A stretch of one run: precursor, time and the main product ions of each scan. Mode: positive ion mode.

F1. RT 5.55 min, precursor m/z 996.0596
strong (>30%): 136.0784 213.1632 226.1233 227.1069 326.1779 340.1705 376.2307 453.2542 455.2716 457.2749 475.2316 583.3353 638.3654 908.5054

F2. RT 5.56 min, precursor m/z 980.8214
strong (>30%): 227.1079 326.1773 340.1678 453.2576 455.2726 457.2759 583.3356 584.3379 638.3625
medium (5-30%): 226.1213 342.1884 620.3539 809.4382 933.5551

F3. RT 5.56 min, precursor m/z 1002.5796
strong (>30%): 227.1075 300.1976 326.1777 340.1685 453.2564 457.2761 458.2784 583.3339 638.3643
medium (5-30%): 201.1276 342.1886 455.2753 463.2624 584.3378

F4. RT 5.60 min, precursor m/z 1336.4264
strong (>30%): 227.1062 326.1764 457.2747 475.2315 583.3362 638.3622 1032.6306 1039.5957
medium (5-30%): 340.1677 409.2549 458.2798 584.3405 1033.6259 1040.6057

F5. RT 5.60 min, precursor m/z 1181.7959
strong (>30%): 120.0830 187.1483 215.1422 231.1752 441.3147 526.2796 730.9694 731.4678 1014.2224 1014.5539 1151.7140
medium (5-30%): 169.1374 211.1468 395.2381

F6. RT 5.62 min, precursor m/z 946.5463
strong (>30%): 120.0835 187.1484 215.1441
medium (5-30%): 104.0552 136.0785 169.1368 183.1535 188.1507 211.1480 226.1238 231.1749 278.1549 296.1670 395.2358

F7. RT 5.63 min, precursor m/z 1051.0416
strong (>30%): 120.0836 187.1481 215.1435
medium (5-30%): 86.0989 101.0738 136.0775 169.1378 211.1492 231.1766 292.1351 395.2349 526.2784 730.9736 731.4691

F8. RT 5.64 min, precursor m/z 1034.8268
strong (>30%): 227.1080 383.2357 411.2320 412.2361 455.2783 475.2332 574.2949 583.3370 1032.6270
medium (5-30%): 326.1781 340.1686 453.2583 584.3380 638.3670

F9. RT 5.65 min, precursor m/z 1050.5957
strong (>30%): 120.0836 187.1479 215.1434
medium (5-30%): 86.1000 136.0779 169.1375 188.1501 197.1314 211.1491 231.1754 296.1688 395.2381 526.2803 730.9678

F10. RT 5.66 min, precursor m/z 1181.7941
strong (>30%): 120.0833 136.0778 169.1377 187.1480 215.1429 231.1755 441.3137 730.9697 731.4707 1014.2234 1151.7158
medium (5-30%): 296.1677 1014.5552 1014.8934

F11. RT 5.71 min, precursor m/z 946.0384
strong (>30%): 120.0833 187.1475 215.1427
medium (5-30%): 86.1012 136.0789 169.1375 183.1516 197.1338 226.1233 231.1762 278.1556 292.1342 296.1643 395.2373

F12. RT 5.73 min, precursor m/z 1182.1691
strong (>30%): 120.0828 136.0782 187.1478 215.1444 231.1742 441.3148 730.9674 1014.2202 1151.7150
medium (5-30%): 395.2357 421.1804 731.4642 1094.6958 1152.7212

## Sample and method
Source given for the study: food metagenome
Instrument: maXis
Material: food and beverage
Method: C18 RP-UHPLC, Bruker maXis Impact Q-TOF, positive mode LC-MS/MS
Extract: ethanol
Data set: Global Foodomics dataset 3500
Repository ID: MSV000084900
